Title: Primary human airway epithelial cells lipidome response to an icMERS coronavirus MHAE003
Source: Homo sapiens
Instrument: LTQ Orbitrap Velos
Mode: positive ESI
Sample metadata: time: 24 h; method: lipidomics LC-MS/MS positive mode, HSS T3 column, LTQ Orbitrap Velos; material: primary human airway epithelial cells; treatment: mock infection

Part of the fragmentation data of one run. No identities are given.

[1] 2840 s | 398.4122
97.064: 3 / 97.101: 4 / 139.826: 3 /
140.857: 3 / 184.169: 3 / 242.126: 3 /
268.299: 3 / 282.316: 56 / 284.330: 8 /
292.293: 2 / 298.314: 3 / 300.327: 6 /
310.313: 5 / 312.324: 3 / 324.362: 17 /
338.375: 7 / 350.379: 3 / 354.373: 7 /
356.388: 6 / 368.389: 33 / 370.404: 6 /
380.388: 100

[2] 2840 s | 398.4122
195.210: 5 / 199.253: 4 / 267.225: 4 /
270.332: 4 / 283.129: 67 / 285.296: 5 /
305.680: 6 / 325.730: 8 / 337.877: 9 /
350.683: 5 / 355.417: 5 / 356.655: 24 /
379.653: 48 / 381.451: 100 / 390.015: 4

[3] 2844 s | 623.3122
267.325: 40 / 267.972: 4 / 322.138: 30 /
567.641: 7 / 604.855: 8 / 606.315: 100

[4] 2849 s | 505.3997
191.228: 2 / 220.038: 3 / 317.731: 2 /
347.347: 2 / 404.757: 4 / 432.780: 2 /
433.658: 3 / 435.690: 2 / 448.875: 9 /
458.552: 3 / 459.731: 7 / 463.668: 3 /
487.668: 100 / 488.657: 6 / 497.452: 8

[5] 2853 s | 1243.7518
336.270: 14 / 631.695: 15 / 660.228: 7 /
706.868: 8 / 791.825: 9 / 863.861: 8 /
891.729: 10 / 928.985: 12 / 929.957: 21 /
930.965: 39 / 971.751: 11 / 1041.191: 18 /
1041.960: 12 / 1054.968: 21 / 1058.288: 8 /
1082.929: 10 / 1103.626: 10 / 1143.120: 11 /
1195.846: 11 / 1215.093: 22 / 1226.092: 100 /
1226.727: 19

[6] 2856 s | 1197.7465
518.851: 54 / 561.563: 50 / 578.548: 43 /
583.453: 46 / 601.737: 62 / 603.726: 92 /
709.730: 41 / 809.935: 76 / 835.843: 49 /
852.087: 35 / 885.049: 48 / 923.155: 65 /
973.883: 42 / 1069.685: 30 / 1079.899: 38 /
1086.106: 66 / 1107.852: 33 / 1126.031: 53 /
1138.228: 89 / 1148.218: 74 / 1152.062: 46 /
1180.620: 100

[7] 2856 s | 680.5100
125.000: 5 / 184.073: 100 / 185.077: 28 /
186.078: 14

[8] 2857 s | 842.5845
95.086: 3 / 112.965: 3 / 184.073: 100 /
207.103: 3 / 210.810: 3 / 252.265: 3 /
264.268: 28 / 283.017: 5 / 398.906: 3 /
433.819: 3 / 463.218: 10 / 464.223: 8 /
485.201: 5 / 486.201: 5 / 490.095: 3 /
572.529: 3 / 657.586: 4 / 658.136: 3 /
671.914: 3 / 701.171: 3 / 755.394: 3 /
780.693: 4

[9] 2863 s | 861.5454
479.289: 29 / 483.407: 9 / 497.356: 59 /
499.420: 10 / 501.360: 39 / 523.344: 7 /
537.949: 8 / 575.786: 19 / 579.409: 15 /
581.575: 8 / 601.732: 100 / 676.889: 31 /
715.680: 8 / 749.271: 6 / 749.984: 9 /
774.766: 10 / 776.716: 13 / 801.882: 8 /
826.659: 10 / 829.905: 8 / 843.796: 100 /
844.842: 21

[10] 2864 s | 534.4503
123.157: 10 / 151.192: 8 / 418.704: 7 /
422.462: 6 / 423.452: 7 / 433.492: 10 /
447.517: 24 / 471.478: 7 / 473.920: 11 /
476.555: 50 / 477.744: 14 / 478.479: 19 /
479.400: 100 / 488.700: 11 / 489.655: 7 /
492.449: 8 / 498.677: 28 / 499.556: 13 /
502.717: 24 / 506.662: 14 / 515.757: 67 /
517.567: 73

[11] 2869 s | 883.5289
283.095: 58 / 283.774: 8 / 601.722: 36 /
621.566: 3 / 622.744: 5 / 623.721: 100 /
624.403: 4 / 641.726: 7

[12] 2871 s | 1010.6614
503.033: 7 / 506.696: 43 / 546.871: 4 /
587.695: 4 / 625.766: 4 / 686.663: 7 /
742.533: 4 / 785.854: 4 / 804.817: 5 /
805.551: 5 / 811.011: 6 / 831.018: 11 /
848.782: 16 / 867.774: 4 / 897.835: 4 /
898.983: 9 / 924.619: 4 / 936.849: 6 /
950.222: 6 / 975.214: 13 / 992.917: 100 /
994.002: 4

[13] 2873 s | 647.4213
479.235: 9 / 535.297: 57 / 591.360: 83 /
647.422: 100

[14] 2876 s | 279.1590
149.083: 15 / 205.112: 100 / 205.756: 10 /
207.224: 3

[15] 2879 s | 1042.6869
498.574: 3 / 520.827: 3 / 538.679: 14 /
556.719: 100 / 717.272: 2 / 718.712: 27 /
880.228: 9 / 880.986: 35 / 951.839: 12 /
1024.897: 8

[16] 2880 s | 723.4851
95.086: 3 / 103.039: 4 / 113.107: 3 /
124.112: 3 / 133.087: 3 / 146.982: 17 /
184.073: 72 / 185.077: 12 / 186.078: 3 /
309.277: 12 / 333.242: 4 / 340.315: 2 /
419.399: 4 / 450.300: 5 / 451.312: 2 /
476.314: 7 / 482.250: 2 / 500.483: 3 /
518.490: 3 / 540.475: 100 / 664.467: 35

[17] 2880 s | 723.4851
184.094: 12 / 185.120: 2 / 362.328: 2 /
364.350: 3 / 390.384: 8 / 391.402: 5 /
450.475: 2 / 482.398: 3 / 540.656: 5 /
625.836: 3 / 647.745: 3 / 660.732: 3 /
663.037: 2 / 663.727: 6 / 664.661: 100 /
665.797: 5 / 666.702: 3 / 678.562: 2 /
691.803: 2 / 704.747: 13 / 705.750: 19 /
706.673: 9

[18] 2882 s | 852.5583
184.123: 22 / 476.651: 12 / 496.343: 16 /
535.567: 12 / 575.883: 19 / 615.925: 14 /
657.847: 17 / 661.715: 13 / 667.809: 12 /
697.858: 15 / 740.822: 18 / 765.824: 14 /
793.933: 15 / 794.878: 35 / 795.909: 21 /
817.003: 18 / 818.888: 13 / 821.000: 13 /
822.660: 16 / 834.064: 13 / 834.946: 100 /
835.880: 41

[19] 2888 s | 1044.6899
538.686: 10 / 539.744: 10 / 540.681: 12 /
556.667: 58 / 557.695: 98 / 558.715: 100 /
559.470: 2 / 613.198: 3 / 718.749: 13 /
719.754: 20 / 720.778: 36 / 823.765: 3 /
880.885: 6 / 881.914: 17 / 882.836: 74 /
897.967: 3 / 909.887: 2 / 952.763: 6 /
953.795: 8 / 1026.365: 4 / 1027.116: 15 /
1029.589: 3

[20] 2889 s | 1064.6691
902.933: 100 / 903.900: 36

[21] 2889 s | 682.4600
459.764: 7 / 503.876: 5 / 525.737: 4 /
541.733: 8 / 547.776: 6 / 552.822: 14 /
564.611: 5 / 567.709: 5 / 575.997: 7 /
578.857: 5 / 603.788: 8 / 619.617: 28 /
621.918: 7 / 623.024: 9 / 624.820: 11 /
626.626: 10 / 637.766: 26 / 647.806: 11 /
664.094: 10 / 664.909: 42 / 665.763: 100 /
671.238: 5

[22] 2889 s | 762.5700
184.126: 19 / 185.118: 2 / 575.695: 16 /
576.768: 18 / 577.721: 100 / 603.771: 4 /
621.752: 51 / 675.620: 6 / 702.714: 3 /
703.756: 4 / 704.813: 7 / 744.761: 10 /
745.702: 2

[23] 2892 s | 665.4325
553.475: 3 / 591.571: 10 / 609.550: 38 /
647.661: 100 / 648.744: 3

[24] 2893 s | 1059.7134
572.634: 15 / 573.449: 17 / 639.598: 22 /
690.635: 17 / 704.792: 20 / 763.849: 19 /
764.662: 45 / 810.703: 19 / 837.905: 20 /
838.795: 35 / 886.367: 15 / 911.965: 15 /
913.028: 23 / 940.105: 19 / 941.138: 45 /
957.495: 20 / 965.910: 17 / 971.897: 19 /
977.148: 15 / 1002.220: 34 / 1014.394: 23 /
1042.111: 100

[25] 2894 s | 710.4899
184.073: 4 / 479.234: 3 / 495.265: 4 /
497.245: 16 / 535.297: 24 / 551.329: 2 /
553.307: 35 / 591.359: 66 / 609.369: 28 /
647.422: 100 / 665.432: 10

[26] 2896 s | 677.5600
184.139: 100 / 184.794: 14 / 565.557: 3 /
621.622: 7 / 659.878: 12

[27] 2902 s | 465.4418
109.121: 4 / 123.160: 11 / 137.135: 5 /
138.185: 9 / 139.163: 5 / 140.161: 12 /
155.163: 30 / 179.202: 7 / 196.189: 4 /
197.196: 3 / 229.246: 3 / 238.212: 3 /
409.478: 100 / 410.399: 3 / 419.676: 15 /
420.476: 8 / 434.684: 9 / 435.688: 15 /
448.497: 46

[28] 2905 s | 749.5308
184.149: 68 / 185.090: 12 / 227.282: 10 /
390.384: 40 / 475.520: 9 / 549.889: 9 /
550.750: 14 / 563.796: 10 / 564.764: 64 /
608.837: 13 / 617.882: 14 / 673.753: 19 /
686.215: 13 / 689.924: 33 / 691.075: 16 /
691.976: 27 / 704.791: 10 / 706.091: 17 /
713.864: 10 / 730.953: 11 / 731.898: 100 /
732.964: 13

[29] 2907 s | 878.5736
491.703: 16 / 527.842: 20 / 549.747: 28 /
632.701: 24 / 654.009: 19 / 671.969: 16 /
677.721: 22 / 696.621: 19 / 700.888: 16 /
709.187: 16 / 738.245: 26 / 784.902: 20 /
793.806: 67 / 797.455: 22 / 798.454: 55 /
816.136: 17 / 819.783: 28 / 820.930: 43 /
823.155: 30 / 825.511: 18 / 861.097: 100 /
865.864: 37

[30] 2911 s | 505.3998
163.103: 3 / 193.237: 2 / 231.262: 2 /
309.674: 2 / 377.699: 4 / 379.468: 3 /
403.660: 2 / 415.662: 2 / 433.667: 3 /
446.663: 3 / 447.670: 8 / 448.774: 12 /
459.691: 5 / 460.541: 2 / 469.671: 8 /
475.577: 5 / 477.654: 3 / 486.785: 3 /
487.696: 100 / 489.490: 3

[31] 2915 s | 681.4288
184.073: 48 / 185.077: 18 / 186.078: 17 /
187.081: 3 / 439.204: 4 / 457.177: 10 /
479.237: 4 / 481.213: 12 / 495.267: 11 /
513.240: 100 / 535.297: 21 / 537.276: 29 /
551.340: 3 / 569.302: 87 / 591.359: 27 /
593.339: 17 / 625.364: 22 / 647.421: 18 /
649.402: 3 / 681.428: 2

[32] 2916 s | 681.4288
184.121: 3 / 569.477: 15 / 591.658: 3 /
625.533: 100 / 626.514: 3 / 647.624: 10

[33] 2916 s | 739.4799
184.158: 56 / 185.083: 14 / 186.134: 7 /
364.424: 14 / 488.586: 41 / 489.592: 6 /
500.580: 28 / 528.569: 9 / 533.652: 9 /
585.753: 7 / 598.729: 27 / 599.820: 92 /
609.006: 15 / 641.751: 8 / 680.566: 35 /
681.703: 58 / 682.889: 9 / 695.642: 17 /
704.893: 8 / 722.019: 37 / 722.800: 100 /
723.780: 27

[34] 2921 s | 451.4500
123.132: 62 / 137.148: 36 / 139.156: 18 /
153.082: 22 / 155.192: 33 / 165.181: 19 /
193.243: 52 / 335.376: 15 / 363.664: 15 /
365.672: 9 / 377.737: 19 / 401.696: 19 /
405.657: 11 / 407.665: 24 / 409.706: 18 /
415.654: 100 / 435.454: 14

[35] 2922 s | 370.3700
116.107: 3 / 300.290: 4 / 300.326: 6 /
311.313: 4 / 312.316: 4 / 324.361: 2 /
326.343: 2 / 327.078: 2 / 328.081: 14 /
339.326: 100 / 352.391: 6

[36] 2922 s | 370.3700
117.121: 4 / 128.110: 7 / 161.210: 6 /
167.174: 4 / 186.831: 3 / 195.210: 29 /
196.017: 3 / 203.242: 10 / 269.166: 12 /
272.280: 5 / 287.281: 4 / 295.164: 37 /
327.247: 9 / 328.299: 10 / 329.240: 100 /
330.772: 3 / 340.301: 95 / 341.140: 9 /
361.401: 13

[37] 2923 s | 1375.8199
516.798: 5 / 538.752: 6 / 640.822: 17 /
663.719: 7 / 699.784: 100 / 700.579: 5 /
760.438: 3 / 778.797: 3 / 946.776: 3 /
950.718: 6 / 960.207: 3 / 1010.275: 3 /
1085.153: 3 / 1091.002: 5 / 1102.141: 4 /
1170.319: 3 / 1211.145: 4 / 1218.233: 5 /
1284.024: 3 / 1328.511: 2 / 1341.096: 7 /
1358.316: 9

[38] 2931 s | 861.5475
512.334: 6 / 518.732: 11 / 519.713: 19 /
536.811: 5 / 537.751: 18 / 555.523: 5 /
575.751: 6 / 601.736: 100 / 605.454: 14 /
616.100: 5 / 619.768: 5 / 623.508: 12 /
676.926: 7 / 730.687: 20 / 749.882: 8 /
785.910: 5 / 801.888: 8 / 802.943: 8 /
825.903: 7 / 829.065: 5 / 843.828: 22 /
844.977: 15

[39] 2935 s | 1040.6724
518.699: 3 / 536.703: 25 / 554.647: 11 /
588.964: 3 / 716.667: 5 / 860.897: 9 /
861.943: 2 / 878.918: 6 / 980.998: 2 /
1016.169: 4 / 1022.128: 7 / 1022.931: 100 /
1023.984: 5

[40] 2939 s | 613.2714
239.300: 37 / 239.951: 3 / 340.114: 19 /
357.296: 4 / 358.258: 2 / 594.647: 6 /
595.763: 28 / 596.443: 100

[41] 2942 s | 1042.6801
520.797: 4 / 536.858: 3 / 537.619: 8 /
538.769: 11 / 556.725: 3 / 862.960: 5 /
879.815: 3 / 880.883: 5 / 883.063: 2 /
923.756: 6 / 950.949: 2 / 951.892: 16 /
984.179: 2 / 1011.101: 3 / 1024.982: 100 /
1025.804: 5

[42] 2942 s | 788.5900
184.139: 24 / 185.113: 3 / 601.763: 11 /
602.760: 14 / 603.775: 100 / 730.773: 16 /
770.849: 5 / 771.860: 2

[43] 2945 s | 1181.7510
439.678: 10 / 539.354: 8 / 602.947: 34 /
680.595: 5 / 782.686: 15 / 797.833: 24 /
851.612: 7 / 927.848: 9 / 952.266: 8 /
1027.091: 11 / 1043.046: 6 / 1053.977: 12 /
1070.333: 54 / 1080.148: 18 / 1080.910: 37 /
1095.140: 26 / 1122.260: 19 / 1126.130: 13 /
1134.303: 12 / 1163.465: 47 / 1164.327: 100 /
1165.227: 39

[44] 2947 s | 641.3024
483.577: 6 / 510.764: 9 / 516.751: 7 /
524.782: 7 / 529.742: 17 / 538.800: 9 /
540.175: 7 / 541.733: 8 / 542.584: 8 /
565.752: 9 / 566.824: 10 / 581.825: 9 /
582.760: 9 / 583.752: 18 / 584.754: 7 /
585.647: 100 / 586.904: 6 / 596.530: 75 /
597.795: 9 / 622.891: 45 / 623.857: 60 /
624.714: 22

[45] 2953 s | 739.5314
154.980: 10 / 184.136: 22 / 205.211: 6 /
211.020: 14 / 247.282: 14 / 285.304: 18 /
303.345: 53 / 321.332: 18 / 401.362: 28 /
419.426: 25 / 457.345: 28 / 475.412: 31 /
529.563: 8 / 603.730: 100 / 608.901: 13 /
639.793: 9 / 679.686: 10 / 680.674: 20 /
683.815: 10 / 721.035: 10 / 721.784: 34 /
722.753: 6

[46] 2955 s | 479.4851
109.133: 77 / 123.161: 65 / 137.120: 47 /
139.157: 33 / 153.143: 34 / 165.191: 49 /
191.214: 29 / 207.266: 25 / 253.297: 9 /
347.354: 8 / 391.408: 12 / 443.661: 100 /
446.654: 8

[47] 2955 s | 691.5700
184.073: 100 / 185.077: 27 / 186.077: 11

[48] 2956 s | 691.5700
184.142: 100 / 185.108: 25 / 186.088: 10 /
672.765: 10 / 673.758: 15

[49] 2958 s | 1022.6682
506.658: 7 / 518.662: 67 / 520.685: 8 /
536.628: 100 / 680.792: 4 / 698.754: 12 /
860.824: 34 / 1005.053: 2

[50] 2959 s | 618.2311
463.731: 5 / 504.666: 5 / 505.501: 16 /
506.616: 34 / 517.661: 6 / 543.731: 6 /
544.616: 7 / 557.648: 7 / 558.633: 16 /
559.763: 13 / 560.731: 12 / 562.535: 6 /
571.786: 11 / 573.654: 7 / 581.765: 9 /
582.700: 12 / 583.785: 9 / 585.563: 7 /
586.738: 6 / 599.724: 100 / 600.716: 76 /
601.817: 10

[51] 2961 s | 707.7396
124.999: 2 / 184.073: 100 / 185.077: 14 /
186.077: 15 / 187.081: 3 / 354.372: 6 /
355.375: 6 / 652.420: 2

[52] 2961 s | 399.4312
166.176: 2 / 199.109: 7 / 201.237: 3 /
225.180: 5 / 247.840: 2 / 299.264: 100 /
300.100: 6 / 343.409: 4 / 352.666: 4 /
356.438: 2 / 372.158: 4 / 382.762: 7 /
390.257: 2

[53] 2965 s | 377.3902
109.135: 31 / 123.157: 45 / 124.009: 6 /
125.088: 29 / 153.139: 9 / 167.162: 100 /
223.035: 8 / 251.283: 7 / 335.796: 13 /
375.806: 6

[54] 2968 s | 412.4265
123.130: 5 / 167.213: 5 / 175.153: 4 /
217.263: 5 / 218.121: 4 / 219.246: 3 /
243.184: 3 / 254.093: 3 / 282.701: 4 /
310.369: 4 / 328.759: 7 / 339.410: 5 /
352.734: 9 / 353.663: 5 / 354.773: 2 /
359.654: 10 / 370.370: 5 / 378.863: 3 /
382.810: 4 / 394.466: 100 / 396.456: 9 /
397.467: 3

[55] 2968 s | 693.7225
146.982: 8 / 184.073: 100 / 185.077: 15 /
340.358: 22 / 354.373: 90 / 547.475: 3 /
569.450: 3

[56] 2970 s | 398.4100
93.125: 2 / 354.373: 11 / 368.389: 3 /
370.404: 100 / 380.389: 49

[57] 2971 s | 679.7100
184.073: 74 / 185.077: 14 / 340.357: 100 /
567.322: 3 / 623.383: 2

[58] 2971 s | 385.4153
103.075: 15 / 109.065: 14 / 116.868: 8 /
155.127: 7 / 202.022: 7 / 212.237: 100 /
213.240: 43 / 216.231: 10 / 288.106: 9 /
309.210: 6 / 340.360: 20 / 355.378: 25 /
357.668: 7 / 360.746: 7 / 367.347: 9 /
367.412: 13

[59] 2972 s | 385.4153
124.126: 10 / 159.147: 17 / 171.184: 16 /
197.171: 9 / 203.261: 12 / 227.286: 17 /
231.222: 28 / 240.845: 23 / 257.316: 11 /
268.217: 10 / 273.296: 33 / 287.342: 10 /
293.315: 25 / 296.371: 28 / 297.333: 18 /
315.350: 17 / 323.664: 28 / 325.375: 22 /
338.387: 17 / 341.424: 100 / 355.704: 38 /
369.181: 11

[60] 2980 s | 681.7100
184.196: 8 / 343.265: 35 / 521.804: 8 /
529.651: 7 / 558.699: 17 / 569.585: 18 /
579.740: 8 / 600.879: 10 / 605.786: 10 /
607.756: 8 / 621.821: 28 / 623.758: 21 /
625.675: 60 / 636.672: 35 / 645.591: 12 /
646.686: 15 / 647.791: 8 / 649.800: 52 /
651.505: 10 / 663.814: 100 / 664.767: 32 /
673.497: 7

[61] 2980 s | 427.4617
129.096: 13 / 185.236: 60 / 203.198: 18 /
269.275: 57 / 271.327: 2 / 297.226: 13 /
315.291: 100 / 316.317: 2 / 339.681: 3 /
371.314: 8

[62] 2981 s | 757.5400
138.128: 2 / 155.010: 5 / 184.073: 100 /
185.077: 24 / 186.078: 10 / 339.290: 6 /
461.417: 2

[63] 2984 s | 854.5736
184.214: 9 / 591.806: 12 / 641.152: 11 /
669.817: 24 / 702.909: 10 / 714.860: 20 /
742.831: 30 / 753.792: 20 / 757.122: 12 /
767.735: 14 / 769.765: 20 / 780.577: 10 /
793.707: 11 / 794.874: 26 / 795.903: 17 /
796.849: 19 / 798.321: 17 / 804.150: 9 /
822.888: 10 / 836.916: 100 / 837.897: 22 /
838.785: 11
